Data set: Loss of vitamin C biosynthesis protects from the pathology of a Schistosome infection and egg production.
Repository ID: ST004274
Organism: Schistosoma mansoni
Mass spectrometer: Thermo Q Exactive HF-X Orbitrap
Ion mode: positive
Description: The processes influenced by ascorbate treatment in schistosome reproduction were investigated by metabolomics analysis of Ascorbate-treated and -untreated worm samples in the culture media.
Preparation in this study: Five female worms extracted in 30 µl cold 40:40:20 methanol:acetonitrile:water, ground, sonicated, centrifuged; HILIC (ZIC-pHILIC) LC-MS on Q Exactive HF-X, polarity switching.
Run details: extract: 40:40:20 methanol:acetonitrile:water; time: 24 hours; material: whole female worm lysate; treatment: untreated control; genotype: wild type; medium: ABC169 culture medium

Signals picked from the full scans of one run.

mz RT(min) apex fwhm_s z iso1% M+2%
387.180 1.10 8.5e7 5 1 17 -
404.205 1.10 2.9e7 6 1 19 -
123.080 1.10 1.7e7 14 - - -
178.086 1.10 7.3e6 6 - - -
300.198 1.10 6.4e6 6 2 28 -
111.080 1.10 5.8e6 12 - - -
121.101 1.10 5.7e6 12 - - -
388.196 1.10 5.4e6 6 1 12 -
269.174 1.10 5.2e6 6 - - -
137.095 1.10 4.0e6 12 - - -
99.044 1.10 3.9e6 7 - - -
610.182 1.10 3.5e6 5 - - -
83.049 1.10 2.9e6 9 - - -
308.278 1.10 2.7e6 11 - - -
286.200 1.10 2.6e6 3 - - -
430.243 1.12 2.2e8 6 1 16 2
109.101 1.12 4.2e7 12 1 5 -
118.065 1.12 7.9e6 6 - - -
195.137 1.12 7.2e6 14 - - -
540.424 1.12 6.4e6 6 - - -
506.191 1.12 5.6e6 12 - - -
440.408 1.12 5.6e6 11 1 25 -
471.305 1.12 4.1e6 11 1 44 -
425.135 1.12 4.0e6 6 - - -
444.221 1.12 3.9e6 6 - - -
585.336 1.12 3.8e6 6 - - -
399.249 1.12 3.4e6 6 - - -
331.130 1.12 3.2e6 6 - - -
115.075 1.12 3.0e6 16 - - -
211.132 1.12 2.7e6 15 - - -
317.214 1.14 1.1e8 11 1 6 -
330.226 1.14 3.6e7 11 1 14 -
254.174 1.14 3.1e7 11 - - -
416.226 1.14 1.5e7 8 1 21 -
300.179 1.14 1.5e7 12 1 14 -
102.091 1.14 1.1e7 12 - - -
424.319 1.14 9.7e6 10 1 37 -
832.582 1.14 9.5e6 14 1 57 -
243.182 1.14 5.8e6 11 - - -
316.222 1.14 4.9e6 11 - - -
599.388 1.14 4.8e6 11 1 44 -
554.440 1.14 4.4e6 6 - - -
84.081 1.14 4.1e6 14 - - -
830.567 1.14 3.9e6 12 - - -
374.216 1.14 3.8e6 15 1 28 -
376.258 1.14 3.7e6 11 1 36 -
335.278 1.14 3.4e6 9 - - -
352.304 1.14 3.4e6 9 - - -
226.216 1.14 3.2e6 10 - - -
291.252 1.14 2.9e6 6 - - -
284.206 1.16 9.3e6 10 - - -
330.190 1.16 8.2e6 11 1 19 -
283.117 1.16 6.3e6 12 - - -
316.200 1.16 4.8e6 8 - - -
376.232 1.16 3.5e6 15 - - -
99.080 1.16 3.0e6 12 - - -
367.164 1.16 3.0e6 9 - - -
210.112 1.16 2.9e6 11 - - -
240.180 1.17 6.7e7 9 1 6 -
223.153 1.19 6.9e6 10 - - -
135.116 1.19 3.6e6 9 - - -
103.075 1.19 3.4e6 9 - - -
768.552 1.19 3.2e6 12 1 49 -
316.211 1.21 7.3e8 12 - - -
782.568 1.21 1.3e8 12 1 43 11
810.598 1.21 6.4e7 12 1 50 14
806.567 1.21 4.6e7 14 1 46 -
808.583 1.21 4.4e7 12 1 59 -
834.599 1.21 1.9e7 14 1 55 -
836.614 1.21 1.4e7 12 1 56 -
780.551 1.21 1.0e7 14 1 58 -
485.357 1.21 7.2e6 11 1 34 -
734.567 1.21 5.9e6 11 1 69 -
245.135 1.21 4.5e6 9 - - -
804.550 1.21 4.2e6 10 1 41 -
255.178 1.21 3.8e6 15 - - -
860.613 1.21 3.3e6 14 1 69 -
268.263 1.21 3.2e6 11 - - -
244.190 1.21 3.0e6 11 - - -
862.628 1.21 2.9e6 11 - - -
169.085 1.21 2.6e6 11 - - -
341.149 1.21 2.6e6 7 - - -
760.583 1.23 5.0e7 11 1 46 12
758.567 1.23 2.4e7 11 1 39 -
288.289 1.23 1.9e7 8 1 14 -
732.551 1.23 1.8e7 11 1 42 -
786.598 1.23 1.7e7 11 1 57 -
788.613 1.23 8.8e6 9 1 45 -
184.169 1.23 6.3e6 11 - - -
785.583 1.23 5.8e6 14 - - -
388.232 1.23 5.6e6 9 - - -
706.536 1.23 4.8e6 8 1 44 -
744.588 1.23 4.8e6 8 1 46 -
796.583 1.23 3.9e6 12 1 44 -
746.603 1.23 3.8e6 10 1 47 -
216.101 1.23 3.7e6 7 - - -
746.567 1.23 3.7e6 11 1 56 -
198.148 1.23 2.7e6 7 - - -
230.174 1.23 2.7e6 12 - - -
181.122 1.23 2.7e6 11 - - -
166.086 1.25 7.6e8 10 1 6 -
207.112 1.25 2.6e7 15 1 15 4
216.122 1.25 1.4e7 8 1 14 -
255.158 1.25 8.0e6 6 - - -
858.599 1.25 4.3e6 12 1 52 -
302.159 1.25 4.3e6 7 - - -
186.112 1.25 4.2e6 8 - - -
127.111 1.25 3.4e6 12 - - -
202.107 1.25 3.1e6 9 - - -
225.383 1.25 2.9e6 9 - - -
138.055 1.27 4.7e7 8 1 5 -
476.305 1.27 8.2e6 6 1 19 -
316.220 1.27 4.5e6 15 - - -
212.200 1.27 4.2e6 11 - - -
142.122 1.27 3.7e6 9 - - -
564.357 1.27 3.6e6 6 - - -
170.117 1.27 3.5e6 6 - - -
144.101 1.27 2.9e6 5 - - -
768.588 1.27 2.9e6 11 - - -
729.588 1.27 2.9e6 6 - - -
602.372 1.27 2.8e6 6 - - -
244.154 1.27 2.7e6 7 - - -
128.107 1.29 5.1e7 8 - - -
132.101 1.29 2.6e7 6 - - -
216.195 1.29 2.2e7 5 - - -
701.557 1.29 1.3e7 6 1 40 -
388.253 1.29 1.2e7 5 - - -
432.279 1.29 9.7e6 6 - - -
122.096 1.29 8.4e6 5 - - -
508.374 1.29 6.8e6 6 - - -
344.227 1.29 6.1e6 7 - - -
156.138 1.29 5.8e6 3 - - -
184.073 1.29 5.6e6 10 - - -
703.572 1.29 4.8e6 7 1 34 -
86.096 1.29 4.6e6 5 - - -
675.542 1.29 4.1e6 5 - - -
258.279 1.29 4.0e6 6 - - -
327.200 1.29 3.8e6 5 - - -
165.031 1.29 3.7e6 7 - - -
94.065 1.29 3.6e6 16 - - -
371.226 1.29 3.2e6 5 - - -
608.382 1.29 3.1e6 7 - - -
436.353 1.29 2.8e6 7 - - -
524.370 1.31 1.5e8 7 1 23 3
522.354 1.31 4.0e7 7 1 24 -
550.385 1.31 1.6e7 7 1 38 -
544.338 1.31 1.0e7 6 1 39 -
480.343 1.31 6.3e6 6 - - -
572.369 1.31 6.1e6 6 - - -
230.247 1.31 5.4e6 6 - - -
570.354 1.31 4.9e6 5 - - -
466.328 1.31 4.7e6 5 - - -
552.401 1.31 4.4e6 6 1 27 -
578.417 1.31 4.4e6 6 1 35 -
546.353 1.31 3.8e6 7 - - -
510.390 1.31 3.0e6 6 - - -
114.037 1.31 3.0e6 5 - - -
160.042 1.32 3.4e7 5 - - -
335.105 1.32 2.7e7 5 1 11 -
140.107 1.32 2.0e7 6 1 5 -
176.070 1.32 1.3e7 5 - - -
302.195 1.32 1.3e7 3 1 10 -
195.122 1.32 7.9e6 6 - - -
172.133 1.32 7.9e6 5 - - -
438.296 1.32 7.3e6 5 1 29 -
208.154 1.32 4.8e6 3 - - -
510.353 1.32 4.2e6 6 - - -
111.116 1.32 4.1e6 8 - - -
229.154 1.32 3.4e6 5 - - -
126.091 1.32 3.3e6 7 - - -
239.148 1.32 3.3e6 5 - - -
114.091 1.32 2.9e6 15 - - -
496.339 1.34 1.5e8 6 1 20 3
123.055 1.34 3.2e7 3 - - -
341.304 1.34 2.1e7 5 1 17 -
583.322 1.34 1.9e7 5 1 26 -
601.332 1.34 9.5e6 5 1 25 -
482.323 1.34 9.0e6 6 - - -
548.369 1.34 5.7e6 7 1 30 -
482.359 1.34 5.4e6 6 - - -
188.070 1.34 3.8e6 7 - - -
104.070 1.38 6.2e6 9 - - -
118.086 1.44 1.9e7 5 - - -
235.118 1.44 1.2e7 8 1 7 -
83.060 1.44 8.3e6 10 - - -
118.122 1.44 4.5e6 7 - - -
134.117 1.46 7.3e6 8 1 5 -
171.112 1.46 3.6e6 10 - - -
430.242 1.59 7.6e6 5 - - -
118.086 1.65 4.7e7 3 - - -
637.303 1.67 3.0e6 16 1 33 -
138.055 1.70 1.1e7 12 - - -
167.089 1.70 1.1e7 10 - - -
118.086 1.74 2.4e8 6 - - -
116.070 1.76 2.8e6 29 - - -
123.055 1.82 2.6e7 14 - - -
140.068 1.82 2.6e6 9 1 11 -
128.107 1.85 7.0e7 5 1 6 -
118.086 1.87 4.5e8 8 1 0 -
216.195 1.87 4.1e6 20 - - -
